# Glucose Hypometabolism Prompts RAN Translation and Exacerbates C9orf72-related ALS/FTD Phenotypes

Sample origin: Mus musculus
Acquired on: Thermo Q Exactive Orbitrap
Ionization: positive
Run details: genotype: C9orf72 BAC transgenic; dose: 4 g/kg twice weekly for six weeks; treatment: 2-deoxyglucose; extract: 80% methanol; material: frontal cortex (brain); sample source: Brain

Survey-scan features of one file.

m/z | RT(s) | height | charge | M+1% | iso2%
271.138 | 434 | 6.6e4 | - | - | -
137.107 | 434 | 5.7e4 | - | - | -
313.042 | 434 | 5.5e4 | - | - | -
73.039 | 434 | 3.4e4 | - | - | -
611.182 | 434 | 2.5e4 | - | - | -
84.064 | 436 | 2.3e5 | - | - | -
294.139 | 436 | 1.5e5 | - | - | -
149.071 | 436 | 7.2e4 | - | - | -
127.086 | 437 | 2.7e5 | - | - | -
84.044 | 437 | 8.3e4 | - | - | -
163.073 | 437 | 5.9e4 | - | - | -
260.043 | 437 | 2.7e4 | - | - | -
182.025 | 437 | 2.7e4 | - | - | -
232.169 | 437 | 2.7e4 | - | - | -
164.106 | 438 | 3.4e5 | - | - | -
145.049 | 438 | 2.5e5 | 1 | 9 | 10
206.039 | 438 | 1.5e5 | - | - | -
730.164 | 438 | 1.5e5 | 1 | 28 | -
317.128 | 438 | 1.3e5 | - | - | -
178.086 | 438 | 7.1e4 | - | - | -
426.206 | 438 | 7.0e4 | - | - | -
170.081 | 438 | 4.3e4 | - | - | -
228.231 | 438 | 4.0e4 | - | - | -
131.118 | 438 | 3.8e4 | - | - | -
257.096 | 438 | 3.6e4 | - | - | -
140.070 | 438 | 3.5e4 | - | - | -
187.057 | 438 | 3.2e4 | - | - | -
391.139 | 438 | 2.5e4 | - | - | -
196.107 | 439 | 2.1e5 | 1 | 12 | -
162.069 | 439 | 1.1e5 | - | - | -
162.070 | 439 | 9.1e4 | - | - | -
348.168 | 439 | 4.9e4 | - | - | -
282.075 | 439 | 4.5e4 | - | - | -
217.096 | 439 | 4.4e4 | - | - | -
85.039 | 439 | 3.3e4 | - | - | -
115.123 | 439 | 3.0e4 | - | - | -
174.112 | 441 | 5.7e4 | - | - | -
275.159 | 441 | 4.5e4 | - | - | -
221.135 | 441 | 3.7e4 | - | - | -
453.143 | 441 | 3.0e4 | - | - | -
201.038 | 442 | 2.5e5 | - | - | -
163.082 | 442 | 1.4e5 | - | - | -
285.155 | 442 | 8.0e4 | - | - | -
226.143 | 442 | 5.4e4 | - | - | -
116.045 | 442 | 4.3e4 | - | - | -
186.061 | 442 | 3.5e4 | - | - | -
217.104 | 442 | 2.8e4 | - | - | -
205.104 | 442 | 2.8e4 | - | - | -
125.090 | 443 | 3.4e4 | - | - | -
90.091 | 447 | 3.8e5 | - | - | -
258.107 | 447 | 2.2e5 | 1 | 14 | -
277.136 | 447 | 2.2e5 | 1 | 7 | -
365.126 | 447 | 1.5e5 | 1 | 20 | -
316.222 | 447 | 7.3e4 | - | - | -
125.107 | 447 | 6.5e4 | - | - | -
162.008 | 447 | 5.4e4 | - | - | -
144.927 | 447 | 3.7e4 | - | - | -
322.909 | 447 | 3.0e4 | - | - | -
304.007 | 447 | 2.9e4 | - | - | -
299.118 | 448 | 4.3e5 | 1 | 7 | -
126.066 | 448 | 1.1e5 | - | - | -
222.096 | 448 | 9.4e4 | - | - | -
194.102 | 448 | 8.3e4 | - | - | -
246.144 | 448 | 2.9e4 | - | - | -
348.076 | 450 | 4.0e4 | - | - | -
176.091 | 450 | 3.2e4 | - | - | -
146.060 | 451 | 1.1e5 | - | - | -
136.087 | 451 | 6.8e4 | - | - | -
142.063 | 451 | 4.9e4 | - | - | -
150.091 | 451 | 4.6e4 | - | - | -
357.150 | 451 | 4.2e4 | - | - | -
153.077 | 451 | 3.4e4 | - | - | -
140.081 | 451 | 2.7e4 | - | - | -
100.039 | 451 | 2.7e4 | - | - | -
245.089 | 452 | 1.1e5 | - | - | -
249.060 | 452 | 7.0e4 | - | - | -
159.091 | 452 | 6.5e4 | - | - | -
208.133 | 452 | 6.0e4 | - | - | -
118.065 | 452 | 5.4e4 | - | - | -
315.091 | 452 | 4.8e4 | - | - | -
509.159 | 452 | 4.6e4 | - | - | -
113.047 | 452 | 4.2e4 | - | - | -
130.061 | 452 | 4.1e4 | - | - | -
348.065 | 452 | 3.7e4 | - | - | -
330.162 | 452 | 3.2e4 | - | - | -
303.064 | 452 | 2.9e4 | - | - | -
199.118 | 452 | 2.8e4 | - | - | -
342.060 | 452 | 2.7e4 | - | - | -
282.048 | 453 | 2.0e5 | - | - | -
204.133 | 453 | 1.6e5 | - | - | -
236.148 | 453 | 9.1e4 | - | - | -
144.080 | 453 | 6.8e4 | - | - | -
285.105 | 453 | 3.6e4 | - | - | -
477.161 | 453 | 3.2e4 | - | - | -
132.080 | 453 | 2.9e4 | - | - | -
307.100 | 453 | 2.9e4 | - | - | -
230.186 | 453 | 2.6e4 | - | - | -
288.056 | 453 | 2.6e4 | - | - | -
270.147 | 455 | 8.8e4 | - | - | -
246.079 | 455 | 6.9e4 | - | - | -
